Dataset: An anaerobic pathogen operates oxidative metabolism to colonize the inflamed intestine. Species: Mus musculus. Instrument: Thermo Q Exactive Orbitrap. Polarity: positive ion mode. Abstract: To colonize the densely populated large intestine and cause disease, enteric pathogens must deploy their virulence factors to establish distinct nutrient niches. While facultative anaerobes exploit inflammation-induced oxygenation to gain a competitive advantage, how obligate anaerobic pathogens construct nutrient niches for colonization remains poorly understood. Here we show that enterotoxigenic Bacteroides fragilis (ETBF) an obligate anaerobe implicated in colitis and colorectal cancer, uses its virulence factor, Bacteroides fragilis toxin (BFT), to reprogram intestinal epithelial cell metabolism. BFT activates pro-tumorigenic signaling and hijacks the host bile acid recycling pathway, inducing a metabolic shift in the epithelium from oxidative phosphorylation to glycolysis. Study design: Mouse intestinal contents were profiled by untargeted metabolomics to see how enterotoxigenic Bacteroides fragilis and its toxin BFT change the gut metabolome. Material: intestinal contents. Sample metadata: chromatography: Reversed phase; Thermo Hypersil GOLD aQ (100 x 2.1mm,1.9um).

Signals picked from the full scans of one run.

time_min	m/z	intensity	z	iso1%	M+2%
14.08	74.096	2.3e6	-	-	-
14.10	242.284	7.5e5	1	17	-
14.11	299.091	3.5e6	1	17	1
14.12	118.086	2.7e6	-	-	-
14.12	74.096	2.5e6	-	-	-
14.12	517.331	7.7e6	1	30	4
14.12	239.248	1.1e6	1	16	-
14.12	482.293	8.5e5	1	27	7
14.12	478.301	7.5e5	1	24	4
14.15	74.096	2.8e6	-	-	-
14.15	83.061	1.8e6	-	-	-
14.15	444.296	7.6e5	1	22	3
14.20	74.096	3.0e6	-	-	-
14.21	424.306	1.1e6	1	26	3
14.22	394.226	8.6e5	1	19	5
14.22	517.331	4.1e6	1	29	4
14.22	118.086	2.6e6	-	-	-
14.22	464.283	1.3e6	1	25	5
14.22	482.294	9.4e5	1	26	5
14.23	500.304	1.2e6	1	29	4
14.23	74.096	2.9e6	-	-	-
14.23	118.086	2.5e6	-	-	-
14.24	74.096	3.1e6	-	-	-
14.24	90.526	8.0e5	-	-	-
14.25	84.081	8.5e6	-	-	-
14.26	515.315	1.1e6	1	28	4
14.27	373.274	4.9e6	1	26	4
14.27	74.096	3.1e6	-	-	-
14.27	431.277	3.0e6	1	27	4
14.27	118.086	2.8e6	-	-	-
14.27	379.295	2.6e6	1	24	3
14.27	839.564	2.4e6	1	52	15
14.27	83.061	2.0e6	-	-	-
14.27	426.321	1.9e6	1	26	4
14.27	817.582	7.7e5	1	56	16
14.28	305.175	1.1e6	1	18	-
14.28	87.081	7.7e5	-	-	-
14.29	80.050	7.9e5	-	-	-
14.30	383.327	7.8e5	1	24	4
14.30	118.086	2.5e6	-	-	-
14.32	118.086	2.5e6	-	-	-
14.33	90.526	8.5e5	-	-	-
14.34	74.096	2.0e6	-	-	-
14.35	83.061	1.5e6	-	-	-
14.37	118.086	2.5e6	-	-	-
14.38	74.096	3.6e6	-	-	-
14.39	553.294	1.6e6	1	32	5
14.40	90.526	8.2e5	-	-	-
14.46	74.096	1.8e6	-	-	-
14.48	90.526	8.1e5	-	-	-
14.50	84.081	8.6e6	-	-	-
14.51	118.086	2.5e6	-	-	-
14.53	158.154	4.5e6	1	10	-
14.53	80.050	7.9e5	-	-	-
14.53	74.096	2.1e6	-	-	-
14.53	544.294	8.3e5	1	29	5
14.55	90.526	8.2e5	-	-	-
14.56	74.096	2.0e6	-	-	-
14.58	118.086	2.4e6	-	-	-
14.59	273.254	6.6e6	1	16	1
14.60	250.178	2.4e6	1	15	1
14.60	74.096	2.0e6	-	-	-
14.60	80.050	8.2e5	-	-	-
14.62	87.081	7.7e5	-	-	-
14.62	90.526	8.4e5	-	-	-
14.62	279.093	2.1e6	1	20	2
14.63	249.206	7.6e5	1	15	3
14.65	118.086	2.5e6	-	-	-
14.65	90.526	8.3e5	-	-	-
14.66	74.096	2.5e6	-	-	-
14.67	959.521	3.3e6	1	53	17
14.67	118.086	2.6e6	-	-	-
14.67	225.196	8.1e5	1	14	-
14.70	74.096	2.1e6	-	-	-
14.71	321.170	7.5e5	1	20	-
14.74	90.526	8.7e5	-	-	-
14.79	118.086	2.9e6	-	-	-
14.79	87.081	8.0e5	-	-	-
14.80	300.217	2.3e6	1	16	-
14.80	255.159	1.3e6	1	18	-
14.80	441.373	1.2e6	1	31	-
14.80	423.362	8.8e5	1	35	5
14.81	272.186	1.5e6	1	16	-
14.81	83.061	2.1e6	-	-	-
14.81	80.050	8.3e5	-	-	-
14.82	118.086	2.9e6	-	-	-
14.82	426.321	1.5e6	1	24	-
14.83	965.508	2.0e6	-	-	-
14.83	104.834	1.1e6	-	-	-
14.84	118.086	2.9e6	-	-	-
14.84	74.096	2.1e6	-	-	-
14.84	966.511	1.1e6	-	-	-
14.86	235.169	9.8e5	-	-	-
14.88	235.169	3.2e6	1	17	1
14.89	118.086	2.4e6	-	-	-
14.89	443.257	1.3e6	1	24	5
14.90	90.526	8.2e5	-	-	-
14.90	74.096	2.1e6	-	-	-
14.91	90.526	8.3e5	-	-	-
14.93	454.353	6.1e6	1	27	4
14.93	382.259	2.0e6	-	-	-
14.93	87.081	8.6e5	-	-	-
14.94	373.274	8.3e6	1	26	3
14.94	355.263	4.1e6	1	28	3
14.94	834.609	3.3e6	1	53	16
14.94	817.582	1.7e6	1	53	16
14.94	839.564	1.5e6	1	56	16
14.94	391.284	1.3e6	1	25	4
14.94	862.640	8.3e5	1	52	18
14.94	319.190	3.3e6	1	21	2
14.94	431.277	9.1e5	1	27	6
14.95	118.086	2.7e6	-	-	-
14.95	80.050	9.3e5	-	-	-
14.95	83.061	2.5e6	-	-	-
14.95	74.096	2.4e6	-	-	-
14.96	90.526	9.3e5	-	-	-
14.97	546.310	2.2e6	1	31	5
14.99	118.086	2.8e6	-	-	-
15.02	441.373	2.6e6	1	34	5
15.02	423.362	1.7e6	1	32	5
15.02	935.497	1.2e6	1	54	-
15.02	635.415	1.0e6	1	37	9
15.02	599.394	9.6e5	1	43	8
15.02	767.458	9.3e5	1	43	-
15.02	617.405	8.8e5	1	39	9
15.03	118.086	2.6e6	-	-	-
15.04	219.187	8.0e5	1	14	-
15.04	118.086	2.9e6	-	-	-
15.04	358.259	2.4e6	1	21	2
15.05	295.190	1.1e6	1	19	-
15.05	277.180	9.5e5	1	18	-
15.07	74.096	2.4e6	-	-	-
15.07	347.279	1.0e6	1	23	-
15.07	90.526	8.3e5	-	-	-
15.07	392.337	8.0e5	1	24	-
15.07	797.468	4.1e6	1	47	13
15.08	118.086	2.6e6	-	-	-
15.08	819.450	7.8e5	1	50	13
15.09	74.096	2.5e6	-	-	-
15.09	272.222	8.9e5	1	15	-
15.10	74.096	2.5e6	-	-	-
15.10	87.081	8.2e5	-	-	-
15.12	118.086	2.3e6	-	-	-
15.12	90.526	8.1e5	-	-	-
15.15	343.295	3.3e6	1	20	2
15.15	74.096	2.7e6	-	-	-
15.15	230.248	1.3e6	1	16	-
15.16	84.081	8.3e6	-	-	-
15.16	74.096	3.0e6	-	-	-
15.16	285.076	1.8e6	1	19	1
15.17	84.081	8.6e6	-	-	-
15.17	118.086	2.4e6	-	-	-
15.19	118.086	2.5e6	-	-	-
15.19	767.457	1.4e6	1	47	12
15.20	290.269	7.3e6	1	16	1
15.20	118.086	2.4e6	-	-	-
15.25	432.238	2.4e6	1	26	4
15.25	404.207	1.2e6	1	24	3
15.26	74.096	3.1e6	-	-	-
15.28	118.086	2.5e6	-	-	-
15.29	74.096	3.4e6	-	-	-
15.29	90.526	7.6e5	-	-	-
15.30	74.096	3.0e6	-	-	-
15.30	84.081	8.8e6	-	-	-
15.31	288.253	9.4e5	1	17	-
15.32	84.081	8.7e6	-	-	-
15.33	74.096	3.1e6	-	-	-
15.33	118.086	2.5e6	-	-	-
15.35	74.096	5.9e6	1	5	-
15.35	118.086	2.5e6	-	-	-
15.36	84.081	8.8e6	-	-	-
15.39	90.526	7.9e5	-	-	-
15.40	84.081	8.7e6	-	-	-
15.41	200.237	8.9e5	1	14	-
15.41	258.206	7.6e5	1	18	-
15.43	364.212	2.6e6	1	23	2
15.43	336.180	1.8e6	1	19	2
15.43	319.154	1.2e6	1	19	2
15.43	90.526	7.9e5	-	-	-
15.45	83.061	2.2e6	1	1	-
15.46	84.081	8.1e6	-	-	-
15.46	488.276	5.2e6	1	29	4
15.46	533.334	2.1e6	1	28	5
15.47	118.086	2.3e6	-	-	-
15.47	87.081	7.5e5	-	-	-
15.49	84.081	8.3e6	-	-	-
15.50	74.096	2.6e6	-	-	-
15.50	306.183	8.1e5	1	15	-
15.52	118.086	2.4e6	-	-	-
15.52	172.170	1.0e6	-	-	-
15.52	74.096	2.8e6	-	-	-
15.53	84.081	8.6e6	-	-	-
15.54	172.170	1.5e6	1	11	-
15.54	83.061	1.7e6	-	-	-
15.55	84.081	8.2e6	-	-	-
15.55	84.081	7.8e6	-	-	-
15.56	84.081	7.3e6	-	-	-
15.57	118.086	2.5e6	-	-	-
15.57	84.081	7.8e6	-	-	-
15.57	83.061	1.6e6	-	-	-
